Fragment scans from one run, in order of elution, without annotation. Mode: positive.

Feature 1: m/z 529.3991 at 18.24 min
85.033 94
86.060 69
88.046 707
89.098 56
102.090 823
104.129 714
114.092 56
133.079 61
184.089 999
185.191 67
186.865 58
328.280 67
386.271 68
510.467 338

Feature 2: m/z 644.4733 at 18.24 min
80.987 162
88.102 152
95.044 157
133.040 227
177.059 242
183.987 166
213.100 916
353.203 149
371.264 396
439.144 177
453.408 999
469.415 950
497.060 141
609.385 778

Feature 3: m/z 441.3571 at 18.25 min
95.082 81
99.029 454
109.132 78
126.115 92
153.099 999
159.037 157
167.138 127
181.094 874
199.165 304
275.188 113
341.269 151
352.055 134
381.327 180
385.264 290

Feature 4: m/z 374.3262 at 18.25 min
56.943 212
68.955 91
72.984 96
81.026 84
82.967 83
111.082 83
123.130 75
213.201 999
247.199 160
265.325 95
288.083 114
312.166 86
339.312 91
356.037 85

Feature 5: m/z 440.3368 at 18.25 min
71.068 49
81.089 53
85.048 73
102.068 59
123.098 67
126.108 999
184.083 66
202.147 95
283.143 64
300.261 166
340.349 748
380.097 83
380.453 60
384.139 60

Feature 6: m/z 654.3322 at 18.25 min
184.045 42
427.399 40
465.258 87
469.124 35
511.916 41
525.143 176
525.772 47
526.910 41
553.815 36
581.386 999
583.391 92
636.526 44
637.347 722
637.940 87

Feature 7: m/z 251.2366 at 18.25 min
57.004 170
58.896 999
81.024 98
95.019 214
99.041 280
107.032 67
109.037 85
120.153 72
121.121 68
149.008 345
152.978 85
175.052 65
191.170 68
233.158 222

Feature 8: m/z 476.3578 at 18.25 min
73.029 106
149.037 496
167.038 487
221.053 675
224.969 725
226.994 132
239.054 999
281.078 143
295.106 746
298.987 914
313.090 162
355.088 116
369.090 741
381.315 564

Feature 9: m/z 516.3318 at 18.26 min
74.036 56
88.057 76
100.038 100
101.017 49
102.117 43
329.135 63
347.150 58
385.213 337
403.177 254
440.891 81
441.324 999
459.337 818
460.011 56
497.394 220

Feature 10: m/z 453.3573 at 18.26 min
67.097 120
71.034 174
81.091 237
83.120 134
85.021 128
95.052 999
96.097 308
97.076 142
102.023 115
109.024 113
159.172 175
313.348 172
419.167 210
436.267 166

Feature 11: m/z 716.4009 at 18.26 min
119.070 325
184.135 999
238.128 142
239.095 90
253.310 128
307.014 75
385.857 103
433.856 95
442.883 136
576.466 74
615.161 77
673.439 95
699.448 108
700.460 278

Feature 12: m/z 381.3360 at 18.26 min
54.960 220
56.967 331
67.035 305
69.038 594
81.087 574
83.056 611
95.110 852
97.069 535
109.078 471
111.071 268
121.150 362
135.078 350
265.283 397
325.343 999

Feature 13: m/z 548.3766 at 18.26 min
85.960 188
102.121 285
104.046 886
119.110 565
159.052 231
184.079 999
269.968 181
365.346 437
383.274 591
459.337 132
488.187 284
489.106 299
513.523 142
530.399 439

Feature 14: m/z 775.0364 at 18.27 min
383.881 450
398.777 441
440.817 428
467.914 460
482.874 459
508.890 342
509.860 954
513.823 522
541.873 999
578.015 447
604.915 565
675.018 343
714.806 407
715.169 304

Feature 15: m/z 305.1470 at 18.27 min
57.045 213
68.982 194
80.968 190
95.090 218
109.029 242
110.984 213
123.020 331
147.147 161
164.007 999
164.986 204
192.996 157
245.132 167
259.171 266
287.142 396

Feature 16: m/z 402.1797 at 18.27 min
99.014 846
99.971 243
171.098 250
221.108 318
222.054 482
225.022 872
225.961 999
239.061 454
240.035 601
295.066 255
296.108 752
300.080 435
314.117 211
347.158 249

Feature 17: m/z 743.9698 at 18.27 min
266.107 129
384.758 148
412.659 403
426.684 214
427.771 466
469.947 166
483.784 194
496.761 426
497.139 179
511.915 712
525.752 216
538.950 999
621.015 941
701.989 171

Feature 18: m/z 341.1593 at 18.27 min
54.980 147
56.978 142
71.085 87
73.058 717
81.062 94
83.051 88
91.043 717
95.014 83
99.050 999
102.013 136
284.212 233
285.211 224
323.286 122
324.992 262

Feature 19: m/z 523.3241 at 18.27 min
60.054 14
86.111 46
104.140 748
184.063 999
184.821 10
258.088 21
341.376 32
447.342 14
464.327 18
506.426 182

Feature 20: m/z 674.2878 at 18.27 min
69.036 46
81.093 96
83.089 122
95.113 132
97.072 89
109.116 109
111.082 52
123.116 63
137.111 53
184.036 116
249.082 57
267.076 67
292.350 49
310.297 999

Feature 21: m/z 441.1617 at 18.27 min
71.046 103
99.066 740
135.083 116
153.086 956
159.019 218
167.008 226
181.048 999
199.159 296
265.223 168
275.225 170
341.246 155
352.139 279
381.330 369
385.272 382

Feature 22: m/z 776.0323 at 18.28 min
142.087 526
298.976 318
355.046 999
359.127 261
428.897 367
470.700 289
471.077 265
485.937 281
512.835 245
513.221 288
517.018 269
544.863 323
580.875 415
717.910 253

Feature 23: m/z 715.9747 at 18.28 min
238.037 347
356.861 174
384.843 847
426.750 798
441.811 308
468.868 510
483.879 217
510.811 999
514.799 325
542.891 180
578.968 572
591.977 198
606.084 497
715.977 155

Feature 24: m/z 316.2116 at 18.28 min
56.959 210
68.968 89
71.105 116
109.082 92
114.978 94
123.056 249
139.114 149
140.040 124
158.981 196
176.028 325
203.215 93
204.040 132
216.125 999
256.142 90

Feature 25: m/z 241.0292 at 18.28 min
54.946 518
56.981 999
69.075 761
80.954 379
83.002 589
95.096 456
97.133 556
105.040 429
109.084 313
143.121 300
157.105 884
185.106 893
199.150 354
223.097 659

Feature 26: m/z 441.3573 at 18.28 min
67.026 388
85.089 450
95.014 539
98.953 389
102.112 507
109.132 341
123.122 555
153.001 999
153.955 388
159.041 429
167.100 396
181.021 705
182.054 518
386.232 649

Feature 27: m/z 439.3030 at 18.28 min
56.925 196
67.033 494
71.029 177
81.013 330
83.018 180
85.069 201
95.045 547
97.056 165
109.104 204
113.072 188
123.086 160
379.332 999
383.308 277
421.230 188

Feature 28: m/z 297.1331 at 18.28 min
54.988 205
56.966 386
69.004 200
71.005 187
72.974 257
81.068 245
83.066 218
91.075 194
97.123 243
224.971 296
227.067 999
241.060 334
279.286 214
282.839 224

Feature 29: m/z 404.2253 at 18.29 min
121.077 138
177.143 634
211.151 225
221.152 177
223.079 348
225.008 387
227.101 999
238.940 200
241.047 306
275.073 360
297.021 481
299.029 201
300.975 259
331.129 167

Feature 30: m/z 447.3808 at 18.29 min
56.989 140
70.972 184
72.924 163
85.088 241
91.020 139
99.032 96
148.958 999
167.010 186
343.023 86
358.972 116
360.054 106
360.982 420
391.326 108
429.241 151

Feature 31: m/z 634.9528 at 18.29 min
356.656 273
384.735 999
399.899 225
426.742 814
440.883 182
441.860 351
467.693 186
468.875 954
482.771 152
483.807 177
510.914 659
525.903 591
552.998 918
617.099 163

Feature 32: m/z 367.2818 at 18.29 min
56.974 132
58.888 103
69.032 92
71.031 60
80.961 92
82.985 82
97.094 99
109.078 113
123.065 99
197.069 999
255.143 54
291.121 82
311.171 216
349.286 144

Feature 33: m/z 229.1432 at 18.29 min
55.051 226
56.951 133
67.036 92
69.006 286
87.992 131
95.038 100
100.054 999
108.066 218
114.032 161
115.082 155
145.109 146
150.964 124
158.995 83
173.010 186

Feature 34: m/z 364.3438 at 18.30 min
56.982 784
88.027 601
89.098 286
95.076 517
97.083 389
107.024 355
121.079 570
135.069 599
149.028 999
150.050 617
252.011 267
253.269 257
272.288 725
346.332 450

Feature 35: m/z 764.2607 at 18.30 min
81.113 100
83.063 123
110.061 75
111.096 214
119.068 86
155.112 87
184.011 560
254.934 84
476.043 999
486.562 80
490.208 98
493.514 82
519.912 169
636.209 80

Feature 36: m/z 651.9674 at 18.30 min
355.877 140
383.679 204
384.093 99
426.125 106
466.841 83
467.951 166
468.284 75
482.869 121
509.890 229
525.096 140
552.002 999
583.714 85
584.080 163
634.043 92

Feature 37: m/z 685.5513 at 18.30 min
81.049 30
95.027 26
108.983 25
149.071 24
225.105 101
355.153 35
356.199 27
358.848 55
359.942 57
360.258 27
430.194 67
553.903 39
570.562 999
667.669 41

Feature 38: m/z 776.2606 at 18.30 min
252.310 594
254.224 267
298.198 379
384.669 364
426.706 362
468.877 418
483.851 280
510.974 999
514.875 497
542.934 332
578.898 572
591.876 248
605.894 305
716.079 293

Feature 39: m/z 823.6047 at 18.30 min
80.991 65
96.958 71
123.114 157
184.096 428
184.988 64
202.159 93
283.202 137
284.226 178
324.366 60
340.311 999
366.277 136
402.281 76
623.592 429
805.276 70

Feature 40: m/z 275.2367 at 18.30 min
56.989 190
57.929 203
93.062 259
95.126 379
99.029 712
104.977 331
109.049 299
123.042 766
124.124 574
134.083 219
135.094 346
202.161 284
234.193 186
258.143 999

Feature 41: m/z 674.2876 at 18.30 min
184.046 750
311.237 359
354.771 502
382.848 589
398.052 170
424.716 537
425.194 208
439.840 239
466.875 999
508.723 466
509.117 488
523.897 538
550.813 493
551.140 583

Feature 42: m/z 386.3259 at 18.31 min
73.071 280
73.947 178
91.003 229
149.006 199
167.027 258
168.043 151
221.089 290
222.035 435
225.026 939
226.074 999
239.154 328
240.024 588
296.074 256
300.057 302

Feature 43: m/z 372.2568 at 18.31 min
56.940 239
71.093 250
72.928 401
87.062 645
91.077 381
100.954 346
111.049 474
129.101 651
130.058 280
147.031 322
286.130 999
302.089 161
310.269 161
355.980 360

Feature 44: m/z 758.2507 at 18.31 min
81.111 44
86.040 36
95.003 46
166.967 52
184.065 999
224.935 31
280.261 194
281.031 42
299.074 261
341.012 36
355.059 43
359.015 187
415.016 68
503.143 33

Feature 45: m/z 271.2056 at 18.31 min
45.902 373
57.051 910
69.042 318
71.013 457
81.074 382
95.105 360
121.068 363
145.025 464
147.067 535
159.043 598
187.184 670
201.129 999
215.141 788
229.024 518

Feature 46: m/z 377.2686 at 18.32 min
57.064 118
85.059 52
97.079 39
102.010 63
109.034 73
117.074 84
121.040 35
123.137 53
135.021 34
149.048 999
166.924 117
320.940 52
335.208 496
359.394 70

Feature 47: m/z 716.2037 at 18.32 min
94.975 277
111.096 257
133.016 549
238.231 999
303.186 745
384.789 474
399.760 212
426.824 454
468.843 331
483.882 286
510.790 408
514.878 281
578.968 287
605.939 293

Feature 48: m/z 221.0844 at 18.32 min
56.948 55
73.031 243
75.016 96
80.972 50
90.995 249
93.109 116
95.091 57
109.123 61
121.105 56
148.955 999
177.112 80
181.032 66
208.779 63
209.150 67

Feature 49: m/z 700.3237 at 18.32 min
119.059 419
120.102 113
133.063 40
184.073 44
221.051 60
223.112 33
225.064 59
238.981 83
240.016 39
241.012 31
294.981 37
299.050 42
314.293 999
370.942 38

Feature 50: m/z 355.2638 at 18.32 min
56.972 244
71.076 120
72.981 644
81.073 86
91.030 779
95.108 155
109.109 92
123.070 187
267.161 98
268.991 166
285.006 999
299.115 182
313.153 288
337.233 108

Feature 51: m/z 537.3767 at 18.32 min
104.077 218
148.991 305
167.058 233
281.119 131
299.088 669
299.992 999
345.950 113
358.939 108
359.926 136
415.066 167
416.069 373
477.341 143
504.024 141
519.290 158

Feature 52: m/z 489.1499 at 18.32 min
73.997 166
95.047 137
105.036 812
119.015 230
123.068 519
321.133 126
377.269 999
401.070 229
403.343 136
411.071 539
418.878 329
433.295 566
454.350 286
471.414 427

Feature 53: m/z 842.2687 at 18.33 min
125.026 306
291.237 572
569.972 261
612.121 275
613.103 600
626.174 334
683.962 265
698.206 575
712.177 227
726.197 999
728.268 851
740.166 553
754.099 391
824.161 362

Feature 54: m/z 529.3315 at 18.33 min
60.021 15
104.102 756
184.046 999
258.119 24
346.409 35
361.297 23
417.239 130
452.369 17
473.224 263
473.740 14
511.450 184

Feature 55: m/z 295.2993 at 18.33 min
56.963 93
73.043 228
81.040 31
83.094 25
85.082 28
91.115 206
95.067 38
97.089 25
109.077 29
221.095 26
225.096 999
227.031 155
239.179 29
277.265 31

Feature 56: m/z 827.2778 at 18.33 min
99.107 78
184.046 788
262.117 75
291.125 81
306.156 107
307.262 999
341.269 77
354.880 87
389.326 82
557.884 101
571.260 127
583.904 96
650.069 119
754.163 155

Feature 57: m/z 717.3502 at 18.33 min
95.033 44
111.070 51
119.102 999
119.996 220
129.155 31
133.082 84
184.032 44
237.103 34
238.031 36
303.259 39
304.129 56
314.306 169
564.298 36
700.362 91

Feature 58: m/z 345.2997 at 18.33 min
56.942 609
80.985 235
83.075 223
85.085 247
95.076 348
102.080 238
109.099 235
123.151 290
288.918 999
289.225 692
299.157 118
303.179 193
326.997 200
327.368 342

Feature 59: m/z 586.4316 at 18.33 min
67.000 115
71.049 51
80.994 52
94.996 96
102.141 57
104.062 86
113.029 68
299.103 489
313.205 104
327.191 49
411.307 58
439.368 999
453.368 146
551.401 58

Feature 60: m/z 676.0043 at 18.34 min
95.078 440
179.961 247
198.196 347
355.715 229
383.651 872
398.832 235
419.953 265
425.849 792
467.686 503
468.042 304
482.868 209
509.890 930
524.858 553
552.040 999

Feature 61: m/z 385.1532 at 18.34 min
72.993 281
91.008 249
148.997 441
166.984 303
223.023 391
225.061 821
225.960 330
226.995 999
229.121 247
239.027 348
240.985 554
301.053 432
331.053 277
369.427 252

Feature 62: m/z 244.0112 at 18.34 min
54.929 588
69.092 61
72.945 278
83.068 999
96.997 58
111.985 69
120.979 94
129.979 68
132.066 71
159.954 343
188.067 55
216.060 130
226.076 66
233.852 49

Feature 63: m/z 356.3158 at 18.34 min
56.968 451
73.005 593
73.909 419
90.043 394
91.021 540
95.081 250
118.098 588
123.109 287
161.076 744
176.102 350
177.041 373
249.138 999
286.067 829
338.335 295

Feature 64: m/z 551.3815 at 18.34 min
88.980 186
104.103 503
149.012 203
221.075 453
222.079 415
225.044 341
225.984 224
239.140 823
240.138 494
295.198 241
296.105 211
299.133 201
370.162 235
492.325 999

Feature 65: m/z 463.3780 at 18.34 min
73.045 46
148.995 43
166.945 39
177.110 38
340.990 36
342.019 67
358.975 107
360.005 388
389.192 57
407.152 42
419.352 656
430.125 119
445.362 76
463.374 999

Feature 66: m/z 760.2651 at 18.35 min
69.023 47
81.111 97
83.099 150
95.052 192
97.105 70
109.143 153
111.115 29
123.094 82
137.116 45
151.119 33
221.251 98
239.222 55
264.268 41
282.251 999

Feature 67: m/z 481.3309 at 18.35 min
56.928 131
253.035 81
295.123 264
309.230 294
337.263 96
351.215 203
365.242 166
369.258 101
383.264 84
407.242 143
421.322 999
425.274 237
435.447 72
453.322 118

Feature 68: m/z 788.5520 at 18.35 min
95.011 44
97.076 45
101.090 48
111.046 79
128.972 73
184.070 358
201.147 277
292.195 63
310.257 97
313.246 999
401.249 488
490.123 54
513.409 210
641.383 50

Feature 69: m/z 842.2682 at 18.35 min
184.092 482
291.217 986
292.121 751
613.026 379
613.913 330
698.427 431
699.136 999
715.055 499
726.999 649
729.280 456
741.242 429
755.181 460
825.096 472
825.452 385

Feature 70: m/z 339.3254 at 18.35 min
54.958 86
56.997 238
69.052 211
71.062 153
81.101 126
83.053 202
95.031 138
97.062 157
109.081 123
121.150 134
123.124 93
135.127 82
283.171 999
321.247 76

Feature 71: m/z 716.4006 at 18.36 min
80.984 50
86.028 41
95.016 49
111.124 48
119.097 999
120.035 242
120.979 40
129.029 31
133.017 69
184.061 922
303.193 36
305.173 66
565.401 42
701.446 58

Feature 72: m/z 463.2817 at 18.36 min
72.976 132
91.037 98
123.145 104
148.953 112
167.136 83
342.038 119
358.863 164
359.231 88
359.955 897
389.165 127
419.264 999
427.321 91
430.143 331
445.235 140

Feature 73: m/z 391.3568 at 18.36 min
57.023 116
66.996 22
71.028 157
83.052 21
85.052 19
94.993 35
97.130 24
109.069 26
121.060 22
137.123 20
149.026 999
167.022 92
293.028 15
335.119 22

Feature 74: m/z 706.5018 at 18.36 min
84.048 10
86.112 20
123.100 23
167.970 11
184.057 999
185.112 185
283.256 14
311.355 15
340.374 33
368.415 145
368.852 14
400.426 11
423.434 23
653.875 12

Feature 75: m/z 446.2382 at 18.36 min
72.966 249
91.074 202
99.008 999
102.035 109
119.114 286
123.154 125
148.988 149
167.051 124
203.066 135
204.118 172
334.694 113
341.995 192
358.928 289
359.995 861

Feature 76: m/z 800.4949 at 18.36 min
68.990 113
81.091 112
83.013 114
95.065 188
109.134 118
119.095 873
133.009 132
135.007 99
184.031 999
261.170 98
277.942 145
304.300 97
322.087 99
782.557 95

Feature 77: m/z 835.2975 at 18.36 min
81.022 225
95.079 146
97.093 156
123.077 198
135.040 134
184.014 699
202.034 223
283.337 150
298.197 346
340.329 999
384.756 135
497.179 144
498.388 474
752.071 161

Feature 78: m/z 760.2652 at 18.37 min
68.990 64
81.060 107
83.116 170
95.062 200
96.117 74
109.076 155
110.146 72
123.141 87
221.236 66
222.206 92
239.255 56
240.182 58
282.278 551
283.225 999

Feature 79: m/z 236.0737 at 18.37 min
55.948 90
56.999 353
57.977 70
77.042 123
95.067 520
104.071 157
113.107 39
135.061 37
140.975 452
159.095 46
179.101 155
180.062 434
219.058 999
221.072 53

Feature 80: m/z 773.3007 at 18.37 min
71.021 155
74.041 240
81.010 195
83.098 189
109.119 364
123.090 147
184.156 418
221.138 308
225.052 225
239.212 714
240.135 218
300.195 999
518.115 354
756.288 751

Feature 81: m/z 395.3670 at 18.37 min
56.948 44
68.986 75
81.104 39
83.001 39
95.071 57
97.069 43
109.074 86
111.056 36
123.113 55
135.093 36
137.110 48
149.065 44
283.172 111
339.305 999

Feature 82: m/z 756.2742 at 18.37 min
66.982 205
68.994 221
71.007 355
81.014 438
82.947 290
85.019 343
97.092 290
109.046 644
123.125 432
183.953 594
235.174 410
239.276 534
300.270 999
517.867 179

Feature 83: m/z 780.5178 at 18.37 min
86.112 36
123.132 11
184.008 999
302.233 112
597.488 48
721.340 12
721.740 11
780.512 122

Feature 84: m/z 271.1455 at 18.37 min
56.962 401
69.027 68
71.020 62
95.001 135
121.096 68
145.136 70
147.132 80
149.089 52
158.998 999
173.117 61
187.090 112
201.082 169
215.133 203
229.096 125

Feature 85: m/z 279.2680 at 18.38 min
56.964 141
58.912 20
66.947 27
68.996 21
71.093 20
81.010 45
83.080 20
87.004 24
95.023 48
97.089 27
109.053 19
111.141 20
121.089 22
148.966 999

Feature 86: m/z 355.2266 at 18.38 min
56.976 339
71.100 212
72.970 610
73.997 230
91.044 544
91.956 208
100.135 999
118.104 286
161.052 236
249.181 395
284.989 447
286.030 823
300.182 185
338.305 243

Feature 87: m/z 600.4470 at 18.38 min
67.000 117
95.035 287
113.101 117
133.113 77
141.062 66
201.047 148
315.199 141
327.148 668
328.201 512
425.341 258
426.381 733
453.366 212
454.411 999
583.396 103

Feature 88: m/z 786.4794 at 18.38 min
81.004 114
83.074 77
88.078 388
97.082 65
109.145 104
119.083 77
123.081 76
140.168 52
168.073 57
182.099 44
184.029 999
282.272 52
290.258 200
308.243 502

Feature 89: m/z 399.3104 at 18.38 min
54.987 315
57.032 724
71.030 542
82.971 378
85.029 220
95.106 246
101.072 524
111.040 519
129.036 407
175.026 219
199.067 999
213.055 215
299.192 360
381.243 293

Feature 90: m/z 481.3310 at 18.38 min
57.060 135
88.003 138
100.104 197
104.072 999
133.087 287
177.061 145
184.074 504
283.149 354
341.237 609
382.299 158
422.329 711
447.299 153
464.249 145
465.206 122

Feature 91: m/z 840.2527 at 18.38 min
180.012 111
184.046 999
263.314 278
319.164 94
355.905 114
511.215 86
528.247 127
590.246 98
625.370 155
670.020 194
697.273 137
725.898 82
776.214 97
782.526 113

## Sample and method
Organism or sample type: Homo sapiens
Mass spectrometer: Orbitrap Eclipse
Preparation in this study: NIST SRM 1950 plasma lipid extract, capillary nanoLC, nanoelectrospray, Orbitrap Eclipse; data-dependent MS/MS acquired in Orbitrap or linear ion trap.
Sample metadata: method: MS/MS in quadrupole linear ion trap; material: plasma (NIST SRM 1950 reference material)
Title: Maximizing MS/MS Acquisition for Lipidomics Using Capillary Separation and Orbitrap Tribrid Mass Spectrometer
